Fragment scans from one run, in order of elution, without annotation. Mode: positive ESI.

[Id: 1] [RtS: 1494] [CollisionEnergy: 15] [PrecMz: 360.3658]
ProductMz  Int.
58.058     11
91.047     102
92.051     12
215.912    6
267.037    6
268.299    425
269.302    137
335.162    6
360.366    999
END

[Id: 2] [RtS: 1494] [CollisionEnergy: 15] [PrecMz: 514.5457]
ProductMz  Int.
58.058     8
92.053     9
92.066     9
144.923    10
146.921    8
160.896    16
162.895    11
226.248    15
228.255    8
240.256    24
240.265    153
241.268    62
282.028    11
327.946    8
395.232    12
422.478    395
423.483    114
514.547    999
END

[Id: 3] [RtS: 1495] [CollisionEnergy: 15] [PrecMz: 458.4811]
ProductMz  Int.
58.058     25
144.922    17
160.898    16
162.896    40
170.187    13
198.217    26
212.234    166
213.234    19
341.014    13
353.311    17
366.412    532
367.416    77
367.917    23
368.412    20
400.880    26
403.259    15
443.347    13
458.480    999
END

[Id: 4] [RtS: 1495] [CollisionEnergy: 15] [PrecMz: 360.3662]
ProductMz  Int.
91.047     132
92.051     20
142.082    5
176.870    7
220.169    6
261.049    6
268.298    438
269.303    89
270.305    7
270.316    5
283.982    11
358.737    7
360.366    999
END

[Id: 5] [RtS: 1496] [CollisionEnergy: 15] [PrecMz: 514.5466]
ProductMz  Int.
91.047     11
128.944    10
160.896    26
226.248    27
240.265    132
241.269    58
265.017    11
283.319    21
344.151    13
347.157    15
348.160    10
421.451    11
422.479    458
423.475    34
423.484    99
424.485    35
475.575    20
514.547    999
END

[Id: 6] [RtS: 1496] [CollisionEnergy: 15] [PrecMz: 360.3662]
ProductMz  Int.
91.047     163
92.049     19
136.107    12
221.077    11
268.299    617
269.301    140
273.800    8
343.933    7
360.366    999
END

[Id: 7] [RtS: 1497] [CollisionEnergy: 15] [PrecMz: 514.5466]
ProductMz  Int.
58.058     11
91.047     17
176.871    13
226.248    18
226.254    16
240.265    198
241.268    38
254.090    9
260.848    9
315.942    18
371.094    18
422.472    183
422.481    295
423.478    68
423.487    55
424.487    32
462.277    17
514.547    999
END

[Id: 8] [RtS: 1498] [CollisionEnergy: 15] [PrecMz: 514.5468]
ProductMz  Int.
91.044     12
91.048     27
144.923    13
160.895    21
176.870    13
213.241    9
226.250    11
240.266    191
241.269    13
241.278    9
254.094    9
326.819    11
333.193    8
391.860    9
422.479    375
423.482    109
424.485    14
514.547    999
END

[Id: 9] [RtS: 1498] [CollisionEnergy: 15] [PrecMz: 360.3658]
ProductMz  Int.
58.059     6
91.048     153
92.052     12
162.894    6
176.870    6
236.160    8
258.021    5
268.298    386
268.331    7
269.301    91
270.305    12
331.087    6
360.366    999
END

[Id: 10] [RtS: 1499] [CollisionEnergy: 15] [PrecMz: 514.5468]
ProductMz  Int.
91.049     31
176.868    32
216.832    14
226.250    36
227.251    12
240.267    211
241.270    42
347.152    13
347.161    17
393.180    12
411.141    22
422.479    362
423.483    75
423.495    11
424.490    26
450.201    11
508.732    13
514.547    999
END

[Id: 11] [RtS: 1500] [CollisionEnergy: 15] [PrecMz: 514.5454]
ProductMz  Int.
160.894    10
160.899    16
176.867    14
205.099    12
226.251    24
227.253    21
240.266    179
240.804    16
241.271    26
242.270    12
348.162    16
412.010    18
422.479    477
423.369    10
423.481    200
424.490    13
425.425    19
514.546    999
END

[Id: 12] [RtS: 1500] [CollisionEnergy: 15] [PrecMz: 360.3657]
ProductMz  Int.
58.058     8
65.031     6
91.047     139
92.049     8
160.896    8
268.299    331
269.303    79
360.366    999
END

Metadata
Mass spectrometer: Waters SYNAPT G2-S
